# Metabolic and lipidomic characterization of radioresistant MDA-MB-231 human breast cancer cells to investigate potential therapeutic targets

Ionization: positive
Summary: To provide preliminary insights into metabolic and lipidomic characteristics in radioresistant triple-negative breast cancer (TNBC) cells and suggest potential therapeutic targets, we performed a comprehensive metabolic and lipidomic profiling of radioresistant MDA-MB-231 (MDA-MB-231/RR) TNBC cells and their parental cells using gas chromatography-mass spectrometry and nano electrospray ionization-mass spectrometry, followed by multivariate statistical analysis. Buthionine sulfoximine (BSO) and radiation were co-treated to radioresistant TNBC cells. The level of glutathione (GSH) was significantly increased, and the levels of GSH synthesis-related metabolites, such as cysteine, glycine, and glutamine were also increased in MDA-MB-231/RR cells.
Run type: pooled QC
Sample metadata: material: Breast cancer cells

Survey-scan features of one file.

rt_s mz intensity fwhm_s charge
90 850.6 1.2e4 2 -
90 754.5 1.2e4 3 -
90 810.5 2.2e4 9 -
90 627.6 2.2e4 10 -
90 685.4 1.9e4 3 -
90 624.9 1.8e4 2 -
90 768.7 1.7e4 2 -
90 676.9 1.6e4 5 -
90 561.2 1.3e4 2 -
90 828.7 1.3e4 2 -
90 582.7 1.2e4 2 -
90 813.0 1.2e4 2 -
90 536.8 1.2e4 3 -
90 1044.5 1.1e4 1 1
91 703.6 1.7e4 3 -
91 531.7 1.4e4 1 -
91 606.3 1.4e4 1 -
91 643.2 1.3e4 3 -
91 878.3 1.2e4 2 -
91 984.9 1.2e4 1 -
91 1033.6 1.6e4 6 -
91 763.8 1.6e4 6 -
91 792.5 1.6e4 2 -
91 1072.5 1.6e4 2 -
91 827.0 1.5e4 3 -
91 616.6 1.5e4 6 -
91 772.9 1.4e4 2 -
91 703.9 1.4e4 3 -
91 1019.7 1.3e4 2 -
91 1062.6 1.3e4 2 -
91 1040.5 1.3e4 2 -
91 823.3 1.9e4 10 -
91 735.5 1.6e4 7 -
91 836.3 1.6e4 20 -
91 840.8 1.5e4 7 -
91 1070.3 1.3e4 3 -
91 550.6 1.2e4 1 -
91 827.5 1.2e4 2 -
91 904.3 1.1e4 2 -
91 684.1 2.0e4 7 -
91 837.4 1.4e4 2 -
91 791.8 1.3e4 1 -
91 828.4 1.3e4 1 -
91 1068.9 1.3e4 3 -
91 1042.4 1.3e4 1 -
91 1026.5 1.3e4 3 -
91 705.1 1.3e4 2 -
91 846.7 1.2e4 1 -
91 485.1 1.2e4 2 -
91 903.4 1.1e4 0 -
91 1034.0 1.8e4 8 -
91 776.6 1.7e4 7 -
91 842.9 1.6e4 8 1
91 731.8 1.5e4 2 -
91 565.1 1.5e4 4 -
91 1043.8 1.5e4 1 -
91 600.4 1.4e4 7 -
91 575.4 1.3e4 5 -
91 828.4 1.3e4 8 -
91 1041.8 1.3e4 2 1
91 1014.8 1.3e4 2 -
91 905.0 1.2e4 1 -
91 703.4 1.9e4 8 -
91 774.3 1.8e4 9 -
91 1054.0 1.5e4 2 -
91 535.1 1.5e4 6 -
91 639.3 1.4e4 10 -
91 598.1 1.3e4 5 -
91 701.9 1.2e4 2 -
91 850.0 1.2e4 1 -
91 670.7 1.1e4 3 -
91 721.5 2.4e4 6 -
91 783.5 2.3e4 3 -
91 626.9 2.0e4 5 1
91 586.2 2.0e4 3 -
91 813.6 1.8e4 5 -
91 638.8 1.6e4 6 -
91 579.6 1.6e4 4 -
91 615.6 1.3e4 1 -
91 1071.0 1.3e4 3 -
91 676.2 1.3e4 3 -
91 775.0 2.4e4 6 -
91 504.4 1.6e4 4 -
91 830.4 1.5e4 5 -
91 1058.4 1.4e4 5 1
91 811.2 1.3e4 1 -
91 692.8 1.3e4 1 -
91 1015.6 1.1e4 6 -
91 808.4 2.3e4 6 1
91 1008.8 2.3e4 2 -
91 772.7 2.0e4 6 -
91 677.2 1.5e4 10 -
91 1044.2 1.5e4 3 -
91 668.1 1.1e4 1 -
91 583.4 1.1e4 1 -
92 805.4 2.1e4 5 -
92 562.7 1.9e4 2 -
92 687.7 1.7e4 7 -
92 1055.0 1.4e4 3 1
92 1069.4 1.2e4 1 -
92 642.3 1.1e4 2 -
92 604.7 1.1e4 1 -
92 522.3 1.1e4 3 -
92 593.8 2.2e4 8 -
92 721.6 2.1e4 1 -
92 626.9 1.8e4 1 -
92 784.2 1.7e4 0 -
92 1088.3 1.6e4 2 -
92 1038.5 1.3e4 3 -
92 687.9 1.2e4 4 -
92 828.7 1.2e4 3 -
92 1028.9 1.1e4 2 -
92 808.7 2.2e4 1 1
92 592.2 1.9e4 1 -
92 730.5 1.7e4 7 1
92 840.4 1.5e4 1 -
92 813.2 1.4e4 4 -
92 480.6 1.3e4 3 -
92 1014.6 1.8e4 2 -
92 613.1 1.8e4 8 -
92 591.2 1.8e4 2 -
92 814.3 1.8e4 6 -
92 592.0 1.6e4 2 -
92 1098.9 1.6e4 1 -
92 1070.6 1.2e4 4 -
92 619.2 1.2e4 2 -
92 702.6 1.1e4 3 -
92 639.6 1.1e4 3 -
92 1061.5 1.1e4 1 -
92 641.1 1.8e4 9 -
92 777.2 1.7e4 4 -
92 591.7 1.6e4 5 -
92 622.7 1.5e4 2 -
92 773.9 1.5e4 3 -
92 628.3 1.3e4 1 -
92 1046.4 1.3e4 1 -
92 910.6 1.2e4 1 -
92 672.0 1.1e4 2 -
92 1056.9 1.1e4 1 -
92 807.7 1.1e4 2 -
92 585.3 2.2e4 5 -
92 1035.9 2.1e4 3 -
92 626.6 2.1e4 7 -
92 775.3 2.0e4 5 -
92 735.6 1.5e4 3 -
92 591.4 1.3e4 1 -
92 686.5 1.3e4 2 -
92 644.0 1.3e4 1 -
92 836.9 1.2e4 2 1
92 566.5 1.2e4 1 -
92 960.8 1.2e4 2 -
92 807.3 1.2e4 3 -
92 648.8 1.1e4 1 -
92 657.1 1.1e4 2 -
92 774.9 2.1e4 15 -
92 706.5 2.0e4 8 -
92 985.5 2.0e4 1 -
92 584.7 1.8e4 3 -
92 834.2 1.8e4 3 -
92 721.6 1.7e4 3 -
92 562.5 1.7e4 2 -
92 1033.9 1.6e4 1 -
92 680.1 1.4e4 1 -
92 633.1 1.4e4 2 -
92 836.1 1.3e4 5 -
92 1080.9 1.2e4 1 1
92 580.7 1.5e4 3 -
92 1039.5 1.4e4 9 1
92 1170.2 1.3e4 2 -
92 777.7 1.3e4 2 -
92 983.3 1.3e4 2 -
92 657.8 1.2e4 2 -
92 537.3 1.2e4 3 -
92 735.1 1.2e4 1 -
92 791.8 1.1e4 1 -
93 798.6 2.3e4 19 -
93 706.5 2.1e4 7 -
93 537.1 2.1e4 8 -
93 830.6 1.8e4 8 -
93 598.7 1.7e4 9 -
93 831.2 1.7e4 6 -
93 684.4 1.6e4 1 -
93 778.2 1.5e4 1 1
93 1056.6 1.5e4 5 -
93 582.9 1.4e4 2 -
93 827.6 1.4e4 2 -
93 670.5 1.2e4 3 -
93 1025.3 1.2e4 1 1
93 796.6 1.8e4 12 -
93 719.5 1.8e4 6 -
93 480.6 1.8e4 4 -
93 640.9 1.7e4 7 -
93 769.6 1.5e4 1 -
93 671.1 1.5e4 4 -
93 766.5 1.5e4 1 -
93 809.8 1.5e4 4 -
93 894.4 1.3e4 1 -
93 984.7 1.2e4 2 -
93 1043.5 1.2e4 1 -
93 600.1 1.1e4 1 -
